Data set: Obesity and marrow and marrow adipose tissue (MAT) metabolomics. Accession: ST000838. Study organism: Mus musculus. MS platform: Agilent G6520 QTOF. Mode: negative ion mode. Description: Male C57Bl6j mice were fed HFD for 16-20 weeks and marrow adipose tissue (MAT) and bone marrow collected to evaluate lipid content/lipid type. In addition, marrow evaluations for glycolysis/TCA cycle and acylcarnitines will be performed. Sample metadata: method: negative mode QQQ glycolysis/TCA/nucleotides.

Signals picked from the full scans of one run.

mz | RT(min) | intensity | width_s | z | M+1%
227.207 | 33.33 | 8.8e2 | 9 | - | -
380.983 | 33.35 | 1.4e3 | 16 | - | -
233.063 | 33.40 | 8.4e2 | 5 | - | -
293.181 | 33.41 | 8.6e2 | 58 | - | -
347.095 | 33.41 | 8.4e2 | 9 | - | -
209.067 | 33.45 | 1.1e3 | 40 | - | -
211.934 | 33.46 | 1.4e3 | 68 | - | -
276.052 | 33.46 | 1.0e3 | 14 | - | -
326.024 | 33.50 | 9.4e2 | 33 | - | -
263.058 | 33.55 | 1.3e3 | 39 | - | -
259.927 | 33.55 | 9.6e2 | 11 | - | -
330.974 | 33.56 | 1.3e3 | 9 | - | -
325.188 | 33.58 | 1.2e3 | 22 | - | -
227.204 | 33.58 | 1.1e3 | 121 | - | -
253.021 | 33.58 | 1.1e3 | 10 | - | -
270.899 | 33.58 | 1.0e3 | 12 | - | -
389.124 | 33.58 | 9.3e2 | 31 | - | -
195.908 | 33.58 | 7.9e2 | 44 | - | -
250.979 | 33.61 | 9.6e2 | 14 | - | -
316.067 | 33.63 | 1.3e3 | 13 | - | -
331.100 | 33.65 | 9.0e2 | 27 | - | -
241.219 | 33.65 | 8.4e2 | 27 | - | -
529.289 | 33.66 | 1.1e3 | 29 | - | -
250.046 | 33.66 | 1.0e3 | 16 | - | -
515.288 | 33.66 | 9.5e2 | 10 | - | -
199.807 | 33.68 | 1.1e3 | 65 | - | -
265.153 | 33.68 | 8.8e2 | 18 | - | -
276.935 | 33.70 | 9.4e2 | 60 | - | -
253.016 | 33.70 | 8.8e2 | 8 | - | -
394.977 | 33.71 | 7.7e2 | 20 | - | -
365.033 | 33.73 | 9.1e2 | 58 | - | -
515.281 | 33.73 | 8.0e2 | 20 | - | -
444.982 | 33.75 | 7.4e2 | 61 | - | -
195.034 | 33.78 | 8.2e2 | 30 | - | -
472.253 | 33.78 | 8.2e2 | 52 | - | -
331.923 | 33.78 | 7.8e2 | 34 | - | -
157.125 | 33.78 | 7.5e2 | 31 | - | -
250.037 | 33.81 | 1.0e3 | 8 | - | -
276.052 | 33.81 | 1.0e3 | 13 | - | -
529.296 | 33.81 | 9.8e2 | 20 | - | -
119.021 | 33.83 | 1.5e3 | 55 | - | -
171.140 | 33.83 | 8.5e2 | 20 | - | -
191.022 | 33.84 | 9.1e2 | 36 | - | -
285.100 | 33.84 | 8.6e2 | 11 | - | -
250.983 | 33.88 | 1.4e3 | 50 | - | -
330.980 | 33.88 | 1.3e3 | 15 | - | -
331.105 | 33.88 | 8.7e2 | 11 | - | -
260.921 | 33.88 | 8.6e2 | 80 | - | -
517.283 | 33.88 | 7.7e2 | 53 | - | -
259.925 | 33.89 | 1.1e3 | 38 | - | -
270.901 | 33.93 | 9.6e2 | 9 | - | -
527.283 | 33.94 | 8.0e2 | 34 | - | -
275.109 | 33.96 | 1.0e3 | 59 | - | -
331.099 | 33.96 | 9.4e2 | 7 | - | -
263.059 | 33.98 | 1.1e3 | 58 | - | -
389.122 | 33.99 | 8.4e2 | 19 | - | -
285.105 | 34.01 | 1.0e3 | 19 | - | -
209.066 | 34.03 | 1.1e3 | 59 | - | -
293.179 | 34.03 | 9.9e2 | 9 | - | -
325.188 | 34.04 | 1.1e3 | 13 | - | -
309.105 | 34.04 | 9.0e2 | 64 | - | -
501.271 | 34.04 | 8.9e2 | 19 | - | -
193.056 | 34.06 | 9.3e2 | 60 | - | -
136.932 | 34.06 | 8.1e2 | 7 | - | -
445.227 | 34.06 | 7.8e2 | 7 | - | -
290.912 | 34.08 | 1.4e3 | 10 | - | -
297.032 | 34.08 | 1.0e3 | 50 | - | -
529.291 | 34.08 | 1.0e3 | 24 | - | -
276.053 | 34.09 | 1.1e3 | 12 | - | -
250.984 | 34.11 | 1.2e3 | 15 | - | -
444.244 | 34.11 | 8.1e2 | 54 | - | -
348.876 | 34.13 | 7.7e2 | 8 | - | -
622.327 | 34.14 | 1.2e3 | 77 | - | -
502.261 | 34.14 | 8.2e2 | 53 | - | -
291.103 | 34.18 | 8.0e2 | 31 | - | -
517.280 | 34.19 | 7.4e2 | 34 | - | -
503.278 | 34.21 | 1.4e3 | 100 | - | -
403.003 | 34.21 | 7.9e2 | 7 | - | -
250.979 | 34.23 | 1.0e3 | 19 | - | -
515.286 | 34.23 | 8.7e2 | 16 | - | -
488.274 | 34.23 | 8.4e2 | 9 | - | -
198.957 | 34.24 | 1.1e3 | 21 | - | -
195.036 | 34.24 | 9.2e2 | 25 | - | -
331.095 | 34.26 | 7.7e2 | 12 | - | -
402.998 | 34.29 | 8.7e2 | 16 | - | -
515.282 | 34.31 | 1.0e3 | 10 | - | -
275.108 | 34.33 | 9.2e2 | 33 | - | -
250.044 | 34.33 | 9.0e2 | 25 | - | -
341.037 | 34.38 | 1.1e3 | 31 | - | -
259.924 | 34.39 | 9.9e2 | 36 | - | -
331.101 | 34.39 | 9.6e2 | 29 | - | -
297.030 | 34.39 | 9.3e2 | 16 | - | -
285.104 | 34.41 | 1.1e3 | 38 | - | -
171.141 | 34.41 | 1.1e3 | 16 | - | -
365.889 | 34.41 | 8.6e2 | 6 | - | -
257.928 | 34.44 | 1.2e3 | 21 | - | -
335.902 | 34.44 | 9.6e2 | 8 | - | -
195.908 | 34.48 | 8.6e2 | 47 | - | -
488.280 | 34.48 | 8.1e2 | 16 | - | -
227.206 | 34.49 | 8.7e2 | 11 | - | -
529.291 | 34.51 | 8.7e2 | 24 | - | -
235.927 | 34.51 | 7.6e2 | 18 | - | -
262.071 | 34.52 | 7.7e2 | 15 | - | -
331.923 | 34.56 | 7.6e2 | 32 | - | -
119.021 | 34.57 | 1.3e3 | 27 | - | -
281.253 | 34.57 | 1.3e3 | 10 | - | -
270.903 | 34.61 | 1.1e3 | 16 | - | -
331.104 | 34.64 | 1.1e3 | 16 | - | -
297.034 | 34.64 | 9.8e2 | 12 | - | -
263.060 | 34.66 | 1.0e3 | 15 | - | -
171.137 | 34.71 | 8.7e2 | 8 | - | -
209.068 | 34.72 | 1.1e3 | 31 | - | -
350.861 | 34.72 | 7.8e2 | 13 | - | -
330.980 | 34.74 | 1.2e3 | 27 | - | -
253.021 | 34.79 | 1.1e3 | 10 | - | -
341.034 | 34.86 | 1.1e3 | 24 | - | -
430.979 | 34.86 | 8.1e2 | 25 | - | -
212.931 | 34.87 | 1.2e3 | 21 | - | -
259.926 | 34.92 | 8.5e2 | 6 | - | -
